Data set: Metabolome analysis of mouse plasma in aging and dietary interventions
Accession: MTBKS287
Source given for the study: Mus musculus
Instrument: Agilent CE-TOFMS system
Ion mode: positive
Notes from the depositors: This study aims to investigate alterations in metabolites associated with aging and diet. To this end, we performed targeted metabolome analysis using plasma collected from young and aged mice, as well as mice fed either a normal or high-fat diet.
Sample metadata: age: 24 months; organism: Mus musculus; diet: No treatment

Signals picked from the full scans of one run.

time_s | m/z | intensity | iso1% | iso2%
7 | 68.020 | 3.7e3 | - | -
8 | 190.985 | 2.9e3 | - | -
8 | 193.987 | 5.4e3 | - | -
8 | 163.986 | 2.9e3 | - | -
9 | 66.422 | 5.8e3 | - | -
9 | 179.023 | 2.8e3 | - | -
10 | 66.295 | 7.0e3 | - | -
10 | 385.297 | 2.4e3 | - | -
10 | 64.923 | 2.3e3 | - | -
11 | 84.962 | 2.4e3 | - | -
12 | 67.408 | 2.4e3 | - | -
13 | 67.021 | 3.2e3 | - | -
16 | 66.296 | 6.8e3 | - | -
16 | 87.080 | 2.8e3 | - | -
16 | 385.290 | 2.4e3 | - | -
18 | 68.019 | 3.8e3 | - | -
18 | 182.038 | 2.5e3 | - | -
18 | 116.996 | 4.0e3 | - | -
18 | 64.018 | 2.7e3 | - | -
20 | 311.260 | 4.6e3 | - | -
22 | 66.181 | 1.3e4 | - | -
22 | 67.332 | 2.5e3 | - | -
22 | 182.033 | 3.0e3 | - | -
24 | 66.230 | 8.0e3 | - | -
24 | 161.993 | 2.7e3 | - | -
27 | 64.975 | 2.7e3 | - | -
28 | 66.413 | 5.6e3 | - | -
29 | 66.709 | 4.3e3 | - | -
29 | 67.025 | 3.2e3 | - | -
29 | 97.211 | 2.3e3 | - | -
30 | 64.877 | 2.3e3 | - | -
32 | 68.020 | 4.0e3 | - | -
32 | 66.389 | 6.1e3 | - | -
33 | 133.039 | 1.1e4 | - | -
34 | 67.162 | 3.5e3 | - | -
34 | 116.986 | 3.6e3 | - | -
36 | 161.998 | 2.5e3 | - | -
36 | 66.700 | 3.9e3 | - | -
37 | 487.357 | 2.8e3 | - | -
38 | 66.502 | 5.3e3 | - | -
38 | 413.330 | 3.1e3 | - | -
38 | 67.137 | 4.3e3 | - | -
40 | 66.841 | 3.5e3 | - | -
40 | 183.215 | 2.4e3 | - | -
40 | 67.446 | 2.3e3 | - | -
41 | 87.080 | 2.8e3 | - | -
41 | 64.017 | 2.7e3 | - | -
41 | 267.234 | 2.3e3 | - | -
43 | 487.365 | 2.9e3 | - | -
43 | 64.980 | 2.6e3 | - | -
44 | 68.016 | 4.0e3 | - | -
44 | 182.032 | 2.8e3 | - | -
45 | 66.521 | 5.2e3 | - | -
45 | 67.242 | 2.8e3 | - | -
45 | 385.291 | 2.4e3 | - | -
46 | 355.287 | 5.4e3 | - | -
47 | 129.033 | 1.0e4 | - | -
47 | 66.719 | 4.0e3 | - | -
48 | 66.606 | 4.5e3 | - | -
48 | 117.010 | 2.4e3 | - | -
49 | 66.314 | 6.9e3 | - | -
50 | 116.986 | 4.0e3 | - | -
50 | 192.982 | 3.8e3 | - | -
50 | 67.389 | 2.5e3 | - | -
51 | 97.172 | 6.2e3 | - | -
51 | 83.149 | 2.9e3 | - | -
52 | 311.254 | 4.4e3 | - | -
52 | 66.549 | 4.9e3 | - | -
52 | 487.365 | 2.9e3 | - | -
52 | 67.219 | 2.9e3 | - | -
53 | 66.502 | 5.1e3 | - | -
53 | 413.323 | 3.5e3 | - | -
54 | 64.019 | 2.4e3 | - | -
54 | 64.914 | 2.3e3 | - | -
54 | 66.662 | 4.2e3 | - | -
55 | 93.088 | 4.8e3 | - | -
56 | 164.991 | 3.5e3 | - | -
56 | 55.037 | 1.0e4 | - | -
56 | 66.832 | 3.6e3 | - | -
57 | 66.019 | 8.7e3 | - | -
58 | 385.297 | 2.4e3 | - | -
58 | 201.111 | 2.3e3 | - | -
59 | 66.204 | 9.3e3 | - | -
59 | 182.032 | 2.9e3 | - | -
60 | 165.020 | 2.7e3 | - | -
60 | 487.365 | 2.9e3 | - | -
61 | 66.512 | 5.0e3 | - | -
61 | 311.254 | 4.1e3 | - | -
62 | 66.159 | 1.3e4 | - | -
62 | 66.319 | 6.6e3 | - | -
62 | 101.013 | 2.3e3 | - | -
62 | 67.257 | 2.7e3 | - | -
64 | 311.260 | 4.3e3 | - | -
64 | 297.245 | 2.7e3 | - | -
64 | 101.009 | 2.3e3 | - | -
65 | 165.002 | 3.6e3 | - | -
65 | 87.042 | 3.6e3 | - | -
65 | 83.149 | 2.5e3 | - | -
66 | 51.106 | 2.4e3 | - | -
67 | 125.039 | 2.6e3 | - | -
68 | 66.846 | 3.4e3 | - | -
68 | 164.990 | 3.2e3 | - | -
68 | 165.021 | 2.3e3 | - | -
69 | 66.028 | 8.7e3 | - | -
70 | 64.984 | 2.7e3 | - | -
71 | 67.030 | 3.1e3 | - | -
72 | 65.921 | 9.4e3 | - | -
72 | 68.018 | 4.2e3 | - | -
73 | 66.160 | 1.3e4 | - | -
74 | 67.361 | 2.5e3 | - | -
74 | 385.290 | 2.4e3 | - | -
74 | 116.997 | 3.8e3 | - | -
74 | 87.077 | 2.8e3 | - | -
76 | 66.230 | 7.9e3 | - | -
76 | 311.254 | 4.5e3 | - | -
76 | 67.002 | 3.1e3 | - | -
76 | 64.020 | 3.0e3 | - | -
76 | 67.484 | 2.3e3 | - | -
77 | 55.037 | 1.0e4 | - | -
77 | 443.334 | 4.6e3 | - | -
77 | 68.024 | 3.8e3 | - | -
78 | 67.228 | 3.0e3 | - | -
78 | 97.202 | 2.5e3 | - | -
80 | 68.076 | 2.8e3 | - | -
80 | 64.940 | 2.3e3 | - | -
80 | 162.990 | 3.7e3 | - | -
81 | 66.436 | 5.7e3 | - | -
82 | 66.841 | 3.6e3 | - | -
83 | 164.991 | 3.1e3 | - | -
84 | 66.559 | 4.7e3 | - | -
84 | 66.926 | 3.4e3 | - | -
85 | 66.738 | 3.9e3 | - | -
85 | 165.021 | 2.6e3 | - | -
86 | 66.343 | 6.6e3 | - | -
86 | 68.018 | 4.3e3 | - | -
87 | 67.030 | 3.1e3 | - | -
87 | 67.007 | 3.1e3 | - | -
88 | 55.037 | 1.0e4 | - | -
89 | 129.029 | 9.7e3 | - | -
89 | 83.149 | 2.6e3 | - | -
90 | 162.995 | 3.1e3 | - | -
90 | 267.228 | 2.5e3 | - | -
92 | 107.072 | 3.8e3 | - | -
92 | 164.991 | 3.1e3 | - | -
92 | 297.238 | 2.6e3 | - | -
92 | 182.038 | 2.6e3 | - | -
93 | 162.990 | 3.5e3 | - | -
94 | 65.789 | 1.3e4 | - | -
94 | 66.399 | 6.0e3 | - | -
95 | 83.149 | 2.5e3 | - | -
96 | 68.071 | 2.4e3 | - | -
97 | 55.037 | 1.1e4 | - | -
97 | 68.021 | 4.1e3 | - | -
97 | 87.081 | 2.6e3 | - | -
98 | 385.297 | 2.3e3 | - | -
98 | 165.021 | 2.8e3 | - | -
99 | 66.813 | 3.7e3 | - | -
99 | 68.076 | 2.4e3 | - | -
100 | 125.039 | 2.7e3 | - | -
100 | 203.078 | 2.6e3 | - | -
100 | 162.995 | 3.5e3 | - | -
100 | 84.962 | 2.3e3 | - | -
101 | 66.024 | 8.6e3 | - | -
101 | 66.531 | 5.1e3 | - | -
101 | 67.200 | 3.0e3 | - | -
101 | 64.023 | 2.7e3 | - | -
103 | 182.032 | 3.1e3 | - | -
104 | 164.991 | 2.9e3 | - | -
104 | 67.138 | 4.1e3 | - | -
104 | 297.238 | 2.4e3 | 29 | -
104 | 51.106 | 2.3e3 | - | -
105 | 311.254 | 4.8e3 | - | -
106 | 69.000 | 4.7e3 | - | -
106 | 116.986 | 4.2e3 | - | -
106 | 66.973 | 3.2e3 | - | -
106 | 183.210 | 2.6e3 | - | -
106 | 182.037 | 2.3e3 | - | -
107 | 85.026 | 5.4e3 | - | -
107 | 311.260 | 4.7e3 | - | -
108 | 65.785 | 1.3e4 | - | -
108 | 66.029 | 8.8e3 | - | -
108 | 68.076 | 2.5e3 | - | -
108 | 385.297 | 2.3e3 | - | -
109 | 66.700 | 4.1e3 | - | -
109 | 64.023 | 2.7e3 | - | -
112 | 66.281 | 7.4e3 | - | -
112 | 413.330 | 3.2e3 | - | -
112 | 251.079 | 2.4e3 | - | -
114 | 355.287 | 6.0e3 | - | -
114 | 66.249 | 7.4e3 | - | -
115 | 83.149 | 2.5e3 | - | -
116 | 66.160 | 1.3e4 | - | -
116 | 68.997 | 5.5e3 | - | -
116 | 97.211 | 2.5e3 | - | -
116 | 67.484 | 2.4e3 | - | -
117 | 183.215 | 2.4e3 | - | -
118 | 69.000 | 5.4e3 | - | -
119 | 101.009 | 2.3e3 | - | -
120 | 311.260 | 4.5e3 | - | -
120 | 66.978 | 3.2e3 | - | -
